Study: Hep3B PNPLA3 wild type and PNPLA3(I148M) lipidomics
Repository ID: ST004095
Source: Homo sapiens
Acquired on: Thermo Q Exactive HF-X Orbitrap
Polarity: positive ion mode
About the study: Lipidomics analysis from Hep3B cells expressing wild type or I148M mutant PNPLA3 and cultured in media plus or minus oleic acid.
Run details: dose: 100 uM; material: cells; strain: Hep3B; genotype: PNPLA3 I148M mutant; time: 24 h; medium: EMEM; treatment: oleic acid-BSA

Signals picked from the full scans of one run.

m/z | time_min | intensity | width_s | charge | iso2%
722.6290 | 16.50 | 5.7e5 | 6 | 1 | -
827.7001 | 16.51 | 8.1e6 | 12 | - | -
648.6285 | 16.51 | 2.4e6 | 5 | 1 | -
630.6184 | 16.51 | 1.8e6 | 5 | 1 | -
670.6069 | 16.51 | 7.4e5 | 4 | - | -
694.6341 | 16.51 | 6.0e5 | 5 | 1 | -
703.5403 | 16.51 | 5.1e5 | 146 | - | -
798.6817 | 16.53 | 5.0e6 | 5 | 1 | 12
790.6870 | 16.53 | 2.6e6 | 16 | 1 | -
579.5347 | 16.53 | 2.1e6 | 5 | 1 | -
780.6710 | 16.53 | 1.5e6 | 5 | 1 | -
537.5354 | 16.53 | 1.1e6 | 202 | - | -
820.6615 | 16.53 | 1.0e6 | 6 | 1 | -
634.6133 | 16.54 | 7.1e6 | 5 | 1 | 15
616.6028 | 16.54 | 6.3e6 | 5 | 1 | 13
614.5717 | 16.54 | 4.1e6 | 5 | 1 | -
619.5271 | 16.54 | 3.6e6 | 5 | 1 | 14
656.5950 | 16.54 | 2.3e6 | 5 | - | -
684.6119 | 16.54 | 1.4e6 | 82 | - | -
635.5012 | 16.54 | 1.1e6 | 5 | 1 | -
830.7080 | 16.54 | 1.0e6 | 5 | 1 | -
1216.0650 | 16.54 | 8.7e5 | 4 | 1 | -
678.6504 | 16.54 | 6.8e5 | 7 | - | -
341.3050 | 16.56 | 4.8e6 | 6 | 1 | -
1242.0811 | 16.56 | 3.2e6 | 5 | 1 | 29
1237.1263 | 16.56 | 5.2e5 | 4 | - | -
965.8641 | 16.57 | 6.3e5 | 9 | 1 | -
732.5903 | 16.59 | 1.4e6 | 7 | 1 | -
758.6058 | 16.64 | 2.0e6 | 9 | 1 | -
826.6314 | 16.64 | 1.5e6 | 7 | 1 | 20
692.6186 | 16.65 | 1.4e6 | 5 | 1 | -
697.5742 | 16.65 | 1.0e6 | 4 | 1 | -
580.6028 | 16.67 | 1.2e6 | 5 | 1 | -
760.6924 | 16.67 | 6.0e5 | 148 | - | -
556.4417 | 16.70 | 1.3e6 | 307 | - | -
706.6814 | 16.70 | 7.6e5 | 6 | - | -
838.6693 | 16.70 | 5.3e5 | 19 | - | -
1296.2509 | 16.71 | 4.8e6 | 4 | 1 | 42
974.7501 | 16.71 | 4.7e6 | 5 | 1 | 19
686.5850 | 16.71 | 4.7e6 | 7 | 1 | 15
612.6078 | 16.71 | 4.3e6 | 5 | 1 | 13
654.6121 | 16.71 | 1.7e6 | 7 | 1 | -
264.2684 | 16.71 | 1.5e6 | 5 | 1 | -
676.6715 | 16.71 | 1.5e6 | 6 | 1 | -
1302.2451 | 16.71 | 1.3e6 | 5 | 1 | 35
1280.2572 | 16.71 | 8.3e5 | 4 | 1 | 40
707.7030 | 16.71 | 7.1e5 | 5 | 1 | -
996.7330 | 16.71 | 6.8e5 | 6 | 1 | -
778.7834 | 16.71 | 5.9e5 | 5 | - | -
777.7803 | 16.71 | 5.6e5 | 7 | - | -
654.6384 | 16.73 | 7.9e5 | 5 | - | -
856.6783 | 16.73 | 5.3e5 | 19 | - | -
874.6682 | 16.74 | 5.5e5 | 21 | 1 | -
808.6213 | 16.76 | 2.6e6 | 6 | 1 | -
1011.9171 | 16.77 | 2.5e6 | 6 | 1 | -
989.8624 | 16.77 | 1.7e6 | 6 | 1 | 24
823.6669 | 16.77 | 1.3e6 | 17 | - | -
838.6309 | 16.77 | 1.2e6 | 6 | 1 | -
986.9165 | 16.77 | 6.6e5 | 5 | - | -
947.9113 | 16.79 | 4.0e6 | 7 | 1 | 19
810.6825 | 16.79 | 6.6e5 | 5 | - | -
824.6695 | 16.82 | 5.9e5 | 15 | - | -
838.7125 | 16.85 | 2.6e6 | 5 | 1 | 18
860.6944 | 16.85 | 8.5e5 | 5 | 1 | -
707.4909 | 16.85 | 6.8e5 | 105 | - | -
747.6750 | 16.85 | 5.7e5 | 10 | - | -
628.6000 | 16.86 | 2.2e6 | 5 | 1 | -
650.6574 | 16.86 | 1.2e6 | 5 | 1 | -
820.7046 | 16.86 | 8.7e5 | 5 | - | -
666.6532 | 16.88 | 3.6e6 | 7 | 1 | 10
660.5694 | 16.88 | 1.3e6 | 6 | 1 | -
634.6134 | 16.88 | 5.9e5 | 5 | 1 | -
1266.2033 | 16.88 | 5.9e5 | 5 | 1 | 42
586.5924 | 16.88 | 5.6e5 | 6 | 1 | -
674.6454 | 16.89 | 1.8e6 | 7 | 1 | 10
656.6341 | 16.89 | 1.4e6 | 7 | 1 | 26
802.6329 | 16.91 | 2.9e6 | 6 | 1 | 17
696.6263 | 16.91 | 1.6e6 | 7 | 1 | -
902.8170 | 16.91 | 1.4e6 | 4 | 1 | -
876.8019 | 16.91 | 1.2e6 | 4 | - | -
697.6611 | 16.91 | 6.6e5 | 7 | 1 | -
714.6899 | 16.91 | 6.5e5 | 8 | 1 | -
1054.2967 | 16.96 | 2.9e6 | 6 | 1 | 108
850.6291 | 16.96 | 2.1e6 | 8 | 1 | 16
688.6330 | 16.97 | 8.7e5 | 8 | 1 | -
744.6474 | 16.97 | 5.9e5 | 6 | - | -
872.6085 | 16.97 | 5.5e5 | 6 | 1 | -
636.6289 | 16.99 | 1.2e6 | 5 | - | -
1150.8185 | 16.99 | 6.4e5 | 8 | 1 | 31
800.6519 | 17.00 | 1.0e6 | 21 | - | -
1102.8048 | 17.00 | 6.9e5 | 9 | 1 | 41
826.6674 | 17.00 | 6.1e5 | 55 | - | -
825.6574 | 17.00 | 5.3e5 | 9 | - | -
713.5694 | 17.04 | 5.4e5 | 5 | - | -
876.6471 | 17.05 | 3.6e6 | 7 | 1 | 28
708.6107 | 17.05 | 1.6e6 | 10 | 1 | -
751.5640 | 17.05 | 7.4e5 | 7 | 1 | -
863.6990 | 17.07 | 8.6e5 | 17 | 1 | -
682.5988 | 17.07 | 5.4e5 | 6 | - | -
834.6791 | 17.08 | 4.7e6 | 6 | 1 | 16
794.6866 | 17.08 | 3.9e6 | 7 | 1 | 17
776.6156 | 17.09 | 9.5e5 | 6 | 1 | -
686.5852 | 17.11 | 2.2e6 | 6 | 1 | 18
1318.2328 | 17.11 | 1.3e6 | 5 | 1 | 53
612.6079 | 17.11 | 1.0e6 | 5 | 1 | -
654.6384 | 17.11 | 7.6e5 | 6 | 1 | -
1367.9139 | 17.11 | 5.8e5 | 6 | 1 | -
780.6267 | 17.11 | 5.8e5 | 6 | 1 | -
692.6662 | 17.13 | 6.0e6 | 6 | 1 | 10
876.6859 | 17.13 | 1.2e6 | 25 | 1 | -
824.6135 | 17.14 | 1.2e6 | 6 | 1 | 12
383.3307 | 17.14 | 8.9e5 | 6 | - | -
661.6127 | 17.16 | 8.6e5 | 6 | 1 | -
839.6715 | 17.16 | 5.3e5 | 13 | - | -
745.6565 | 17.22 | 6.3e6 | 187 | 1 | 13
723.6015 | 17.22 | 4.6e6 | 140 | - | -
1028.7890 | 17.22 | 7.1e5 | 8 | 1 | 26
726.6901 | 17.22 | 5.5e5 | 35 | - | -
662.6447 | 17.23 | 2.1e6 | 6 | 1 | 17
684.6243 | 17.23 | 1.7e6 | 4 | - | -
644.6343 | 17.23 | 1.5e6 | 6 | 1 | 21
730.6605 | 17.23 | 1.2e6 | 67 | - | -
624.6286 | 17.25 | 1.2e6 | 6 | 1 | -
727.5634 | 17.25 | 8.0e5 | 14 | 1 | -
776.6528 | 17.28 | 2.6e6 | 20 | 1 | 15
820.7037 | 17.28 | 7.0e5 | 9 | - | -
844.6791 | 17.29 | 7.6e6 | 21 | 1 | 30
650.6427 | 17.29 | 9.0e5 | 6 | 1 | -
821.7077 | 17.29 | 7.2e5 | 10 | 1 | -
896.7099 | 17.29 | 5.8e5 | 23 | - | -
822.5540 | 17.29 | 5.6e5 | 12 | - | -
874.6563 | 17.31 | 1.4e6 | 16 | 1 | -
803.6731 | 17.31 | 1.1e6 | 16 | 1 | -
468.3895 | 17.31 | 7.3e5 | 211 | - | -
892.6746 | 17.31 | 5.8e5 | 14 | 1 | -
837.6818 | 17.32 | 7.9e6 | 13 | 1 | -
808.9302 | 17.32 | 5.7e5 | 12 | - | -
1011.9172 | 17.34 | 5.3e6 | 7 | 1 | 36
989.8616 | 17.34 | 4.0e6 | 6 | 1 | 23
878.6598 | 17.34 | 1.2e6 | 6 | 1 | 19
1026.9460 | 17.34 | 9.6e5 | 5 | - | -
688.5204 | 17.34 | 7.7e5 | 167 | - | -
947.9112 | 17.35 | 5.3e6 | 7 | 1 | 22
984.9047 | 17.35 | 4.6e6 | 5 | 1 | -
804.6380 | 17.35 | 8.1e5 | 8 | - | -
815.7895 | 17.35 | 7.7e5 | 14 | 1 | -
1285.1641 | 17.35 | 7.0e5 | 5 | - | -
1025.9330 | 17.35 | 6.8e5 | 7 | - | -
739.5708 | 17.35 | 5.9e5 | 94 | - | -
852.6843 | 17.37 | 3.4e6 | 21 | 1 | -
920.7076 | 17.37 | 5.8e5 | 14 | 1 | -
905.6697 | 17.37 | 5.4e5 | 14 | 1 | -
703.5672 | 17.38 | 7.0e5 | 9 | 1 | -
668.6548 | 17.38 | 6.4e5 | 5 | 1 | -
1164.8340 | 17.40 | 2.1e6 | 5 | 1 | 25
369.3514 | 17.40 | 1.1e6 | 35 | 1 | -
878.6996 | 17.40 | 8.3e5 | 28 | - | -
642.6150 | 17.40 | 5.7e5 | 4 | - | -
620.6334 | 17.41 | 2.8e6 | 5 | 1 | 12
658.6115 | 17.43 | 8.2e6 | 6 | 1 | 10
618.6182 | 17.43 | 8.1e6 | 8 | 1 | -
680.6666 | 17.43 | 1.8e6 | 6 | - | -
828.6460 | 17.44 | 9.4e5 | 7 | 1 | -
879.7033 | 17.44 | 5.4e5 | 21 | - | -
1129.3169 | 17.46 | 2.0e6 | 4 | 1 | 59
1128.3152 | 17.46 | 1.7e6 | 4 | - | -
818.6619 | 17.46 | 1.0e6 | 23 | - | -
624.6283 | 17.46 | 5.7e5 | 4 | 1 | -
648.6283 | 17.46 | 5.5e5 | 4 | 1 | -
844.7311 | 17.47 | 5.2e5 | 14 | - | -
1283.1575 | 17.49 | 6.7e6 | 6 | 1 | 44
668.6178 | 17.49 | 2.8e6 | 7 | 1 | -
1310.1679 | 17.49 | 2.1e6 | 6 | 1 | 65
1288.1119 | 17.49 | 1.9e6 | 6 | 1 | 47
673.5742 | 17.49 | 1.9e6 | 5 | 1 | 23
694.6343 | 17.50 | 6.8e6 | 5 | 1 | 12
699.5895 | 17.50 | 4.4e6 | 5 | 1 | -
1246.1620 | 17.50 | 2.4e6 | 6 | 1 | 40
395.3518 | 17.50 | 1.5e6 | 5 | 1 | -
715.5630 | 17.50 | 1.5e6 | 5 | - | -
339.2892 | 17.50 | 1.1e6 | 5 | - | -
1325.1952 | 17.50 | 6.0e5 | 6 | 1 | -
834.7175 | 17.52 | 1.3e6 | 6 | 1 | -
867.7035 | 17.52 | 1.3e6 | 8 | - | -
839.6746 | 17.52 | 1.2e6 | 6 | 1 | -
659.5959 | 17.52 | 1.0e6 | 4 | 1 | -
600.6077 | 17.52 | 7.9e5 | 5 | 1 | -
819.6661 | 17.52 | 6.3e5 | 20 | - | -
860.7339 | 17.53 | 1.4e6 | 10 | 1 | -
720.6511 | 17.53 | 7.5e5 | 6 | 1 | -
725.6092 | 17.53 | 7.4e5 | 111 | 1 | -
865.6891 | 17.55 | 1.1e6 | 7 | 1 | -
887.7491 | 17.56 | 9.7e5 | 8 | - | -
891.7048 | 17.56 | 9.0e5 | 6 | 1 | -
995.9111 | 17.56 | 7.1e5 | 7 | 1 | -
724.6592 | 17.56 | 6.2e5 | 6 | - | -
634.6497 | 17.59 | 6.6e6 | 5 | 1 | 12
656.6317 | 17.59 | 1.5e6 | 5 | 1 | -
678.6878 | 17.59 | 9.2e5 | 5 | 1 | -
810.7177 | 17.59 | 6.0e5 | 5 | 1 | -
647.5589 | 17.61 | 6.9e5 | 8 | 1 | -
662.6444 | 17.63 | 9.6e5 | 5 | - | -
936.7666 | 17.63 | 8.3e5 | 9 | 1 | -
644.6342 | 17.63 | 7.6e5 | 5 | - | -
941.7202 | 17.63 | 5.4e5 | 9 | 1 | -
822.6735 | 17.64 | 2.8e6 | 30 | 1 | 17
816.6487 | 17.64 | 2.4e6 | 7 | 1 | -
673.5741 | 17.64 | 9.6e5 | 6 | 1 | -
854.6597 | 17.66 | 1.4e6 | 7 | 1 | -
760.6211 | 17.66 | 5.2e5 | 6 | - | -
786.6376 | 17.67 | 7.2e5 | 6 | 1 | -
658.6496 | 17.69 | 7.0e6 | 6 | 1 | 14
698.6423 | 17.69 | 6.9e6 | 6 | 1 | 12
720.6975 | 17.69 | 1.5e6 | 6 | 1 | 15
714.6158 | 17.69 | 6.8e5 | 6 | 1 | -
894.7276 | 17.72 | 5.8e5 | 5 | - | -
608.6340 | 17.73 | 3.7e6 | 5 | 1 | -
630.6160 | 17.73 | 6.8e5 | 5 | 1 | -
736.6449 | 17.78 | 5.3e5 | 14 | 1 | -
271.1515 | 17.80 | 1.3e6 | 121 | - | -
1030.8049 | 17.83 | 8.8e5 | 8 | 1 | 29
1056.8204 | 17.84 | 4.0e6 | 6 | 1 | 24
1061.7759 | 17.84 | 5.1e5 | 6 | 1 | -
862.7491 | 17.89 | 6.0e6 | 7 | 1 | -
856.6783 | 17.89 | 3.7e6 | 6 | 1 | 17
867.7046 | 17.89 | 2.4e6 | 8 | 1 | -
656.6295 | 17.89 | 1.9e6 | 6 | 1 | -
603.5344 | 17.89 | 1.5e6 | 8 | 1 | -
678.6870 | 17.89 | 1.4e6 | 4 | 1 | -
1202.3337 | 17.89 | 1.2e6 | 5 | 1 | 106
383.3306 | 17.89 | 9.2e5 | 7 | - | -
1300.2828 | 17.89 | 9.1e5 | 4 | 1 | -
883.6779 | 17.89 | 5.7e5 | 8 | 1 | -
694.6819 | 17.90 | 6.2e6 | 5 | 1 | 11
836.7333 | 17.90 | 3.6e6 | 7 | 1 | 26
829.7169 | 17.90 | 3.6e6 | 18 | 1 | 16
688.6008 | 17.90 | 2.5e6 | 4 | 1 | 14
614.6234 | 17.90 | 2.1e6 | 4 | 1 | -
1322.2635 | 17.90 | 2.0e6 | 4 | 1 | 50
841.6860 | 17.90 | 1.5e6 | 7 | 1 | -
912.7650 | 17.90 | 1.5e6 | 7 | 1 | -
264.2685 | 17.90 | 8.0e5 | 4 | - | -
827.7113 | 17.90 | 5.4e5 | 5 | - | -
840.7283 | 17.92 | 1.3e6 | 5 | - | -
217.1046 | 17.93 | 7.7e5 | 90 | - | -
886.7496 | 17.95 | 1.2e6 | 14 | - | -
834.7185 | 17.97 | 1.2e6 | 6 | 1 | -
808.7021 | 17.97 | 7.5e5 | 6 | 1 | -
888.7075 | 17.97 | 5.8e5 | 9 | - | -
735.5692 | 17.98 | 1.6e6 | 6 | 1 | 22
234.0972 | 17.98 | 7.9e5 | 133 | - | -
721.5805 | 18.00 | 5.2e5 | 7 | 1 | -
762.6605 | 18.01 | 9.3e5 | 11 | 1 | -
855.7433 | 18.03 | 6.9e5 | 13 | - | -
804.6468 | 18.04 | 1.5e6 | 6 | 1 | 14
870.7296 | 18.04 | 9.3e5 | 7 | - | -
839.6972 | 18.06 | 6.7e5 | 9 | - | -
852.6449 | 18.07 | 1.6e6 | 6 | 1 | -
689.6435 | 18.08 | 9.0e5 | 6 | 1 | -
698.6425 | 18.08 | 5.3e5 | 6 | - | -
676.6606 | 18.10 | 6.4e5 | 6 | 1 | -
995.9109 | 18.12 | 1.2e6 | 8 | 1 | 28
938.7806 | 18.13 | 2.4e6 | 8 | 1 | -
944.7403 | 18.13 | 8.5e5 | 8 | - | -
917.7229 | 18.13 | 6.8e5 | 6 | 1 | -
894.7265 | 18.15 | 7.3e5 | 13 | - | -
914.7232 | 18.16 | 1.4e6 | 6 | 1 | 23
817.6101 | 18.18 | 3.2e6 | 5 | 1 | 14
839.6618 | 18.18 | 3.2e6 | 6 | 1 | 20
838.6914 | 18.18 | 1.5e6 | 6 | - | -
833.5839 | 18.18 | 1.1e6 | 5 | 1 | -
622.6497 | 18.18 | 9.8e5 | 6 | 1 | -
922.7549 | 18.18 | 9.7e5 | 13 | - | -
882.7630 | 18.18 | 7.0e5 | 12 | - | -
854.6976 | 18.18 | 5.7e5 | 32 | - | -
828.6824 | 18.18 | 5.7e5 | 25 | - | -
795.6284 | 18.20 | 5.4e6 | 6 | 1 | 21
711.5689 | 18.20 | 1.2e6 | 9 | 1 | -
652.6602 | 18.20 | 1.2e6 | 6 | 1 | -
671.5760 | 18.20 | 5.7e5 | 7 | 1 | -
706.6139 | 18.20 | 5.5e5 | 5 | - | -
868.6791 | 18.20 | 5.3e5 | 5 | - | -
895.7356 | 18.21 | 6.1e6 | 7 | 1 | -
855.7433 | 18.21 | 2.4e6 | 5 | 1 | -
911.7082 | 18.21 | 1.4e6 | 7 | 1 | -
1438.9751 | 18.21 | 8.1e5 | 11 | 1 | -
370.3548 | 18.21 | 6.6e5 | 12 | - | -
869.7200 | 18.23 | 4.9e6 | 6 | 1 | -
940.7387 | 18.23 | 4.8e6 | 6 | 1 | 23
917.7943 | 18.23 | 3.9e6 | 8 | 1 | -
1388.9596 | 18.23 | 2.2e6 | 11 | 1 | 39
573.4873 | 18.23 | 1.7e6 | 5 | 1 | -
945.6941 | 18.23 | 1.3e6 | 6 | 1 | -
885.6942 | 18.23 | 9.9e5 | 6 | 1 | -
830.7260 | 18.23 | 9.0e5 | 5 | 1 | -
967.7516 | 18.23 | 7.3e5 | 7 | - | -
547.4717 | 18.23 | 6.3e5 | 7 | 1 | -
838.7486 | 18.24 | 2.2e6 | 5 | 1 | 23
843.7023 | 18.24 | 1.1e6 | 4 | - | -
869.6647 | 18.24 | 9.6e5 | 5 | 1 | -
881.7595 | 18.24 | 9.5e5 | 11 | - | -
1276.3535 | 18.24 | 7.4e5 | 5 | 1 | -
864.7080 | 18.26 | 3.4e6 | 6 | 1 | 22
762.6599 | 18.27 | 9.1e5 | 7 | - | -
788.6760 | 18.29 | 2.5e6 | 9 | 1 | -
793.6321 | 18.29 | 6.6e5 | 9 | 1 | -
964.7965 | 18.30 | 5.0e6 | 5 | 1 | -
969.7524 | 18.30 | 2.2e6 | 5 | 1 | -
945.7510 | 18.30 | 1.7e6 | 12 | 1 | -
991.8087 | 18.30 | 9.9e5 | 7 | 1 | -
985.7252 | 18.30 | 7.5e5 | 4 | 1 | 45
936.7651 | 18.30 | 6.0e5 | 8 | 1 | -
961.7241 | 18.30 | 5.2e5 | 11 | - | -
1414.9745 | 18.32 | 6.7e6 | 10 | 1 | 43
938.7802 | 18.32 | 4.1e6 | 6 | 1 | -
943.7369 | 18.32 | 1.8e6 | 6 | 1 | -
919.7384 | 18.32 | 1.3e6 | 20 | - | -
888.7645 | 18.33 | 3.1e6 | 6 | 1 | -
664.6615 | 18.33 | 2.4e6 | 6 | - | -
1464.9907 | 18.33 | 1.9e6 | 10 | 1 | -
646.6502 | 18.33 | 1.8e6 | 6 | 1 | 21
1397.9481 | 18.33 | 1.1e6 | 8 | 1 | 50
912.7643 | 18.33 | 7.8e5 | 7 | 1 | -
1419.9263 | 18.33 | 7.5e5 | 9 | 1 | 51
696.6501 | 18.35 | 2.7e6 | 5 | 1 | -
898.7226 | 18.35 | 1.8e6 | 18 | - | -
313.2735 | 18.35 | 5.8e5 | 6 | - | -
722.6654 | 18.36 | 7.5e6 | 6 | 1 | 14
727.6204 | 18.36 | 3.0e6 | 6 | 1 | -
423.3830 | 18.36 | 1.8e6 | 6 | 1 | -
688.6319 | 18.36 | 7.7e5 | 7 | 1 | -
712.6447 | 18.38 | 1.6e6 | 7 | 1 | 26
339.2892 | 18.38 | 1.3e6 | 6 | 1 | -
652.6597 | 18.38 | 1.1e6 | 5 | 1 | -
738.6603 | 18.39 | 6.1e6 | 8 | 1 | 14
575.5030 | 18.39 | 3.0e6 | 7 | 1 | -
743.6167 | 18.39 | 1.2e6 | 8 | 1 | -
876.7632 | 18.39 | 7.1e5 | 6 | 1 | -
866.7792 | 18.41 | 6.8e6 | 6 | 1 | 20
890.7231 | 18.41 | 4.6e6 | 6 | 1 | -
871.7352 | 18.41 | 3.9e6 | 6 | 1 | -
549.4873 | 18.41 | 1.7e6 | 6 | 1 | -
899.7239 | 18.41 | 1.5e6 | 18 | 1 | -
935.8074 | 18.41 | 1.0e6 | 15 | - | -
895.6791 | 18.41 | 1.0e6 | 7 | 1 | -
887.7077 | 18.41 | 7.3e5 | 6 | 1 | -
945.6945 | 18.41 | 5.7e5 | 6 | 1 | -
940.7398 | 18.42 | 4.1e6 | 5 | 1 | -
883.7750 | 18.42 | 2.4e6 | 4 | - | -
1423.9626 | 18.42 | 1.5e6 | 10 | 1 | 52
662.6806 | 18.42 | 1.2e6 | 4 | 1 | -
1445.9413 | 18.42 | 1.0e6 | 8 | 1 | 55
687.5710 | 18.42 | 8.0e5 | 7 | 1 | -
899.7648 | 18.42 | 6.8e5 | 4 | - | -
1084.8508 | 18.42 | 6.4e5 | 6 | 1 | -
369.3513 | 18.44 | 2.1e6 | 9 | - | -
864.7078 | 18.44 | 1.6e6 | 6 | 1 | -
765.6790 | 18.45 | 4.9e6 | 17 | 1 | -
916.7383 | 18.45 | 3.7e6 | 7 | 1 | 24
769.6312 | 18.45 | 2.1e6 | 17 | 1 | -
1491.0053 | 18.45 | 1.8e6 | 14 | 1 | -
921.6944 | 18.45 | 7.8e5 | 6 | 1 | -
909.7929 | 18.45 | 5.6e5 | 9 | - | -
971.7096 | 18.47 | 2.3e6 | 4 | 1 | 29
785.6052 | 18.47 | 6.1e5 | 16 | - | -
993.7688 | 18.48 | 1.7e6 | 8 | 1 | 24
987.6829 | 18.48 | 8.9e5 | 4 | 1 | -
605.5482 | 18.48 | 6.5e5 | 10 | 1 | -
964.7956 | 18.50 | 3.0e6 | 5 | 1 | -
1058.8356 | 18.50 | 1.8e6 | 6 | 1 | 27
844.6787 | 18.50 | 1.6e6 | 6 | - | -
934.8038 | 18.50 | 1.3e6 | 13 | - | -
908.7873 | 18.50 | 9.7e5 | 10 | - | -
1402.9745 | 18.50 | 8.2e5 | 10 | 1 | 56
929.7558 | 18.50 | 6.9e5 | 5 | 1 | -
814.6916 | 18.51 | 6.6e6 | 7 | - | -
804.6825 | 18.51 | 2.0e6 | 24 | 1 | 19
830.6989 | 18.51 | 1.6e6 | 29 | 1 | 23
819.6459 | 18.51 | 1.1e6 | 7 | 1 | -
903.6617 | 18.51 | 8.5e5 | 5 | - | -
776.7489 | 18.51 | 7.8e5 | 5 | 1 | -
909.7438 | 18.51 | 5.8e5 | 5 | - | -
910.7482 | 18.51 | 5.6e5 | 5 | 1 | -
1467.0052 | 18.53 | 7.7e6 | 9 | 1 | -
887.6883 | 18.53 | 1.2e6 | 5 | 1 | -
961.7253 | 18.53 | 7.7e5 | 6 | 1 | -
874.7153 | 18.53 | 6.9e5 | 23 | - | -
591.4981 | 18.53 | 6.8e5 | 9 | 1 | -
623.5027 | 18.53 | 5.8e5 | 6 | - | -
914.7804 | 18.54 | 4.6e6 | 7 | 1 | -
945.7528 | 18.54 | 2.4e6 | 5 | 1 | -
905.7567 | 18.54 | 1.0e6 | 5 | 1 | -
1449.9787 | 18.54 | 8.3e5 | 10 | 1 | -
878.7231 | 18.54 | 7.8e5 | 10 | - | -
879.7357 | 18.54 | 7.6e5 | 7 | - | -
846.6645 | 18.54 | 7.3e5 | 9 | - | -
928.7961 | 18.54 | 5.7e5 | 6 | - | -
1471.9568 | 18.54 | 5.6e5 | 10 | 1 | 71
383.3306 | 18.56 | 2.3e6 | 5 | 1 | -
1428.9899 | 18.56 | 1.4e6 | 10 | 1 | 43
